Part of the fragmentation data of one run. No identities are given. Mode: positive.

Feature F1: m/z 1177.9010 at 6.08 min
339.2675,58;357.2778,999;358.2810,251;359.2838,29;375.2881,169;376.2914,42;767.5799,22;785.5900,114;786.5930,57

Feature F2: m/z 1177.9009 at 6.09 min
339.2672,57;357.2779,999;358.2815,244;359.2845,30;375.2885,157;376.2922,40;785.5901,95;786.5942,48

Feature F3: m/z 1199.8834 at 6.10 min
415.2805,999;416.2840,260;417.2863,37;433.2914,102;434.2938,27;807.5720,111;808.5739,59

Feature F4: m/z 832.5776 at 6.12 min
299.2578,999;300.2609,217;301.2637,30;357.2768,23;422.2688,38;440.2760,109;441.2763,28;445.2013,27

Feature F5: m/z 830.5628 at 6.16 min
155.0127,39;216.0627,75;268.2633,76;299.2578,999;300.2614,199;379.2254,98;422.2633,177;440.2751,503;441.2753,109;442.2772,38

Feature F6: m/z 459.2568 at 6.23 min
165.0928,189;187.1498,111;194.9995,112;299.2584,861;308.9426,255;364.9672,204;401.2038,274;419.2166,999;435.1797,234;453.1937,270

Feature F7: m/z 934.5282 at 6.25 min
129.1034,158;187.1088,999;188.1118,85;209.0914,102;290.0822,90;298.1358,80;316.1493,81;387.1298,95;499.2868,91;500.2172,154

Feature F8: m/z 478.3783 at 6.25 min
104.1078,999;105.1091,60;132.1016,263;133.1045,105;137.0948,58;149.0957,118;165.0910,134;189.1274,95;205.1246,187;478.3719,939

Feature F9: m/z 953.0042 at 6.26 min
155.0748,62;173.0870,59;259.1742,57;299.2574,74;334.1401,999;335.1414,141;622.0233,151;644.0058,65;920.9919,75;952.9939,77

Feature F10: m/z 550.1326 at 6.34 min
172.9529,174;190.9635,418;215.9960,124;228.9806,641;246.9888,181;379.1641,149;417.1709,258;435.1809,999;453.1899,610;540.0016,187

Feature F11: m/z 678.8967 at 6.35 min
216.0667,109;299.2563,999;300.2672,225;419.2117,121;435.1814,254;440.2736,90;453.1902,97;517.3350,92;571.1636,169;589.1761,107

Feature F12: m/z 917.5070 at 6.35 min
268.2612,156;299.2584,791;337.2723,999;338.2768,145;422.2702,243;440.2773,338;441.2749,158;795.3831,249;813.3876,166;856.4481,172

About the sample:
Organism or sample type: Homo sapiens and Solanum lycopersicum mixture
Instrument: maXis
Serum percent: 25
Extract: 70/30 methanol/water, SPE Oasis HLB
Material: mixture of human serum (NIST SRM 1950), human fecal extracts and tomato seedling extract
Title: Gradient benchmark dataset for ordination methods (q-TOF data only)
